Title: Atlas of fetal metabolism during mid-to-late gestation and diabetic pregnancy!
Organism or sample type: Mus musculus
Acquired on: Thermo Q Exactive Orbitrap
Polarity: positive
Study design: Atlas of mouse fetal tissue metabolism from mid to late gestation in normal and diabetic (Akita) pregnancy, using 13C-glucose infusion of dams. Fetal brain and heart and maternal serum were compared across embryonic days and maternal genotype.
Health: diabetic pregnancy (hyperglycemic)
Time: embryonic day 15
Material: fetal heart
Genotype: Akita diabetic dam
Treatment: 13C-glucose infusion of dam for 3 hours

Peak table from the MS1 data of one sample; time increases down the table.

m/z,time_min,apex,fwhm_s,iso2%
212.0604,0.30,5.8e4,40,-
380.1734,0.41,4.4e3,17,-
212.0117,0.46,2.6e4,17,-
241.0858,0.46,5.3e3,61,-
212.1643,0.46,4.0e3,23,-
79.0297,0.52,6.0e3,37,-
91.0548,0.57,5.9e3,51,-
194.9974,0.57,5.4e3,57,-
291.2722,0.57,4.1e3,30,-
268.1543,0.57,3.9e3,20,-
212.0158,0.63,1.6e4,44,-
171.1069,0.63,5.4e3,20,-
244.2271,0.63,4.3e3,41,-
87.0559,0.69,4.4e3,51,-
258.2063,0.75,4.2e3,34,-
243.1377,0.80,5.3e3,34,-
210.0723,0.80,5.0e3,34,-
181.1224,0.80,4.5e3,31,-
155.0815,0.80,3.5e3,31,-
212.0746,0.86,1.7e4,37,-
212.1399,0.86,1.5e4,24,-
173.1287,0.86,6.2e3,61,-
234.1172,0.86,6.0e3,51,-
262.1239,0.86,5.3e3,31,-
157.0286,0.86,4.9e3,41,-
118.1008,0.86,4.4e3,37,-
294.1333,0.86,4.2e3,48,-
344.2278,0.86,4.2e3,34,-
150.0762,0.86,3.8e3,17,-
212.0126,0.91,2.6e4,31,-
335.1575,0.91,6.9e3,61,-
127.0868,0.91,4.7e3,34,-
89.0715,0.91,4.6e3,24,-
366.2102,0.91,4.5e3,34,-
231.0508,0.97,4.6e3,31,-
309.1808,0.97,4.3e3,48,-
212.1796,1.03,2.2e4,24,-
212.1240,1.03,1.2e4,17,-
123.0848,1.03,4.8e3,58,-
164.0919,1.03,4.1e3,31,-
212.1645,1.03,3.8e3,20,-
212.0785,1.08,1.3e4,51,-
315.1501,1.08,4.6e3,14,-
112.0510,1.08,3.4e3,20,-
212.1057,1.14,4.9e4,51,-
147.0806,1.14,5.2e3,57,-
218.1024,1.14,4.8e3,51,-
204.1598,1.14,4.2e3,31,-
212.0623,1.20,6.5e4,33,-
212.0722,1.20,1.5e4,24,-
234.0390,1.20,7.5e3,44,-
79.0143,1.20,4.9e3,17,-
324.1440,1.20,4.0e3,27,-
186.1126,1.98,1.6e5,15,-
217.1549,2.02,1.4e5,27,-
283.3479,2.12,1.2e5,15,-
395.3633,2.12,1.1e5,15,-
837.5476,2.12,6.9e4,25,-
216.1234,2.12,6.9e4,25,-
162.1126,2.18,8.2e4,31,-
284.3460,2.18,7.1e4,28,-
192.1339,2.23,1.4e5,24,-
72.0443,2.23,1.2e5,12,-
804.5528,2.23,1.1e5,25,-
212.0901,2.23,8.7e4,21,-
257.1494,2.23,7.3e4,134,-
314.3245,2.23,6.8e4,41,-
296.0987,2.23,5.4e4,41,-
359.3155,2.28,1.4e5,47,-
332.3315,2.28,1.4e5,28,-
137.0810,2.28,1.3e5,34,-
83.0853,2.28,1.1e5,15,-
348.3109,2.28,1.0e5,19,-
143.0816,2.28,9.3e4,34,-
423.1831,2.28,8.4e4,227,-
175.0867,2.28,8.3e4,25,-
197.0939,2.28,8.0e4,25,-
763.5990,2.28,6.2e4,28,-
72.7030,2.28,5.6e4,18,-
218.1753,2.28,5.1e4,37,-
201.1126,2.28,4.9e4,31,-
640.5875,2.28,4.7e4,31,-
330.1704,2.28,4.4e4,47,-
120.0560,2.33,9.4e4,22,-
283.2163,2.33,8.7e4,18,-
86.0604,2.33,8.2e4,15,-
299.2585,2.33,8.0e4,25,-
210.1103,2.33,6.8e4,50,-
241.2040,2.33,5.9e4,25,-
790.6232,2.33,5.4e4,19,-
272.2957,2.33,5.3e4,25,-
100.0762,2.38,6.5e4,37,-
147.0555,2.43,4.1e4,44,-
200.1285,2.43,3.4e4,47,-
219.1747,2.49,5.7e4,147,-
204.0693,2.49,4.7e4,38,-
169.0860,2.49,2.5e4,25,-
123.0699,2.54,7.0e4,16,-
223.1178,2.54,4.9e4,31,-
185.1175,2.54,3.4e4,31,-
